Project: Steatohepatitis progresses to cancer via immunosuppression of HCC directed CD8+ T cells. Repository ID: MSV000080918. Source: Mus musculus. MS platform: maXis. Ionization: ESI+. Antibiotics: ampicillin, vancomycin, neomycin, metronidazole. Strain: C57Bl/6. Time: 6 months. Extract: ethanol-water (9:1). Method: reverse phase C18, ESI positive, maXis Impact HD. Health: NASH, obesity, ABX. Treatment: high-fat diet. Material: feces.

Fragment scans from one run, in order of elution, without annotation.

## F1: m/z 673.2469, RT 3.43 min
Major [>25%]:
174.0592 191.0842 324.1354 333.0907 673.2485
Minor [<25%]:
106.0655 175.0856 306.1193 325.1459 334.1150 381.1670 514.2022 515.2208 524.2007

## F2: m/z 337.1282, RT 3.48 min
Major [>25%]:
160.0428 324.1364
Minor [<25%]:
87.0258 106.0650 114.0372 115.0209 161.0466 174.0578 191.0861 201.0677 325.1393 329.1144 333.0886 337.1281

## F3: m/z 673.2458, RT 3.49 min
Major [>25%]:
201.0691 673.2474
Minor [<25%]:
106.0649 160.0446 191.0875 259.0682 307.1169 324.1389 333.0895 333.1781 462.2760 480.2756 524.2033 536.2417

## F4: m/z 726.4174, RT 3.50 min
Major [>25%]:
365.2166 480.2834 726.4196
Minor [<25%]:
155.0804 183.1528 201.1370 240.1731 252.1333 337.2232 338.2216 481.2838 583.3615 611.3457 627.3553

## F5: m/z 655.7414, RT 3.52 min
Major [>25%]:
126.0210 159.1180 175.0921 324.1331 460.2520 462.2731 478.2693 480.2859 514.1995 534.2200 536.2354 654.1614
Minor [<25%]:
208.0612 479.2636

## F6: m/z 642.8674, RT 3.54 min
Major [>25%]:
212.1058 333.1778 642.8704
Minor [<25%]:
86.0961 136.0766 190.0986 255.1483 272.1764 294.1894 295.1389 312.1801 348.7233 480.2785 535.2266

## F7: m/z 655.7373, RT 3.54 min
Major [>25%]:
160.0434 213.1322 278.1181 324.1363 335.2303 478.2595 480.2781 481.2693 496.2760 520.2205 534.2170 536.2261 604.7369 654.1691

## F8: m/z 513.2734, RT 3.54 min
Major [>25%]:
126.0197 213.1242 478.2601 479.2674 480.2775 496.2827
Minor [<25%]:
147.1207 157.1001 335.2352 353.2422 460.2521 481.2816 494.2558 497.2783

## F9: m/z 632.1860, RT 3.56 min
Major [>25%]:
534.2176 535.2211 536.2338
Minor [<25%]:
324.1234 335.2386 462.2665 478.2652 480.2764 516.2082 519.2377 537.2371 552.2279 554.2467 632.1775

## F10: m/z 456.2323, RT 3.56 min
Major [>25%]:
116.0707 341.1679
Minor [<25%]:
115.9217 182.1223 191.0693 211.1522 214.1060 275.1629 313.1743 342.1718 345.1836 359.2090 391.7973 453.2713

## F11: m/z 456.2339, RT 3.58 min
Major [>25%]:
116.0702 341.1718
Minor [<25%]:
117.0744 120.0809 168.1003 192.0927 196.1102 207.1724 214.1059 243.1412 245.1904 432.6681 437.6545 456.2316

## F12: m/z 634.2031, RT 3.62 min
Major [>25%]:
536.2339
Minor [<25%]:
337.2534 462.2669 480.2725 498.2828 500.2136 501.2162 518.2262 519.2282 534.2106 537.2370 538.2338 554.2487 555.2495

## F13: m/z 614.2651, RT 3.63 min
Major [>25%]:
148.0057 337.2550 462.2667 463.2722 480.2790 498.2878 500.2148 502.2593 520.2676 536.2375
Minor [<25%]:
395.2565 484.2460 537.2387 538.2806

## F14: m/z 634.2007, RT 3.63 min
Major [>25%]:
536.2343 537.2379
Minor [<25%]:
337.2496 462.2657 463.2697 498.2884 500.2127 501.2206 518.2238 534.2095 538.2369 540.2360 554.2416 555.2484

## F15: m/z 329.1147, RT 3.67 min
Major [>25%]:
81.0353 147.0795 175.1480 185.1336 199.0822 208.1114 227.7745 267.1764 269.1222 276.1591 280.1313 291.1925 311.1483 311.2988

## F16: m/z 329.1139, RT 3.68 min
Major [>25%]:
157.0971 215.0248 239.0829 253.9514 269.1253 270.3131 277.1372 278.1297 278.1789 280.1279 284.1727 289.1278 299.1060 313.1731

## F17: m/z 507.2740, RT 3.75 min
Major [>25%]:
507.2719
Minor [<25%]:
120.0841 123.0831 126.0228 137.0949 144.0994 162.1458 203.1392 213.1183 221.1536 283.1241 323.2056 382.2624 505.2563

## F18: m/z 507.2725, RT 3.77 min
Major [>25%]:
382.2586 507.2740
Minor [<25%]:
85.0272 116.0672 126.0244 144.1026 162.1143 164.0350 177.0934 203.1382 213.1225 221.1510 222.1588 383.2557

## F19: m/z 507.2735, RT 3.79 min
Major [>25%]:
209.1327 507.2745
Minor [<25%]:
179.0836 183.1174 199.1563 203.1414 221.1555 227.1436 315.2166 333.2215 351.2346 382.2635 476.2490 494.2599

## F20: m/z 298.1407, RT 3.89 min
Major [>25%]:
163.9699 181.9775 199.9891 287.1309 296.1386
Minor [<25%]:
85.0611 105.0691 167.1383 175.1174 183.9733 217.9943 240.9909 241.1962 286.8355

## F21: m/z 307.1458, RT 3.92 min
Major [>25%]:
106.0702 151.0622 183.1153 187.1197 197.9537 198.1796 201.1639 237.9659 246.1300 290.0163 295.1195 296.1058
Minor [<25%]:
115.0582 186.0268

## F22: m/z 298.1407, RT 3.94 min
Major [>25%]:
133.1047 147.1217 163.9703 181.9796 199.9917 203.0761 218.0011 278.1121 287.1409 296.1375
Minor [<25%]:
85.0659 135.0828 218.9802 250.0578

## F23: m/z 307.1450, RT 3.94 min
Major [>25%]:
133.1000 155.0837 171.1232 181.9834 183.1216 217.7515 247.1536 251.1664 253.0892 265.1942 267.8063 268.0864 277.1124 305.2076

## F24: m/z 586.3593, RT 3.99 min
Major [>25%]:
213.1287 229.1546 586.3610
Minor [<25%]:
86.0952 112.0913 120.0807 126.0218 183.1552 217.1342 245.1295 246.1314 247.1385 358.2086 480.2716

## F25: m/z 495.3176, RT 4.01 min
Major [>25%]:
126.0215 147.1166 208.0645 213.1244 317.2481 337.2566 462.2668 480.2762
Minor [<25%]:
159.1180 173.1338 199.1475 213.1624 299.2305 463.2754

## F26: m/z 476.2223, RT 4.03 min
Major [>25%]:
213.1240
Minor [<25%]:
117.0356 126.0222 159.1209 160.0441 196.1320 214.1243 271.1211 319.2372 359.1863 451.1645 462.2714 474.2460 474.3507

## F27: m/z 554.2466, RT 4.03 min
Major [>25%]:
536.2372 554.2413
Minor [<25%]:
126.0232 213.1236 213.1639 337.2431 462.2668 463.2711 498.2865 500.2101 518.2336 534.2241 537.2307 552.2534

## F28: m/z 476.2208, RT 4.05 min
Major [>25%]:
213.1236
Minor [<25%]:
116.0705 117.0361 126.0228 161.1337 173.1361 214.1284 254.1173 337.2474 351.1836 404.4932 439.2600 462.2729 474.3347

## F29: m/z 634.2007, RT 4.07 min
Major [>25%]:
536.2360 537.2363
Minor [<25%]:
183.1444 252.1075 335.1943 462.2593 500.2165 518.2195 518.2578 538.2439 554.2507 555.2563 587.7033 632.3031

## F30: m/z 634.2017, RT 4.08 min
Major [>25%]:
536.2343
Minor [<25%]:
174.0643 213.1265 219.9968 235.1200 392.1284 470.9574 500.2123 518.2180 519.2267 537.2341 538.2360 554.2540 614.1792
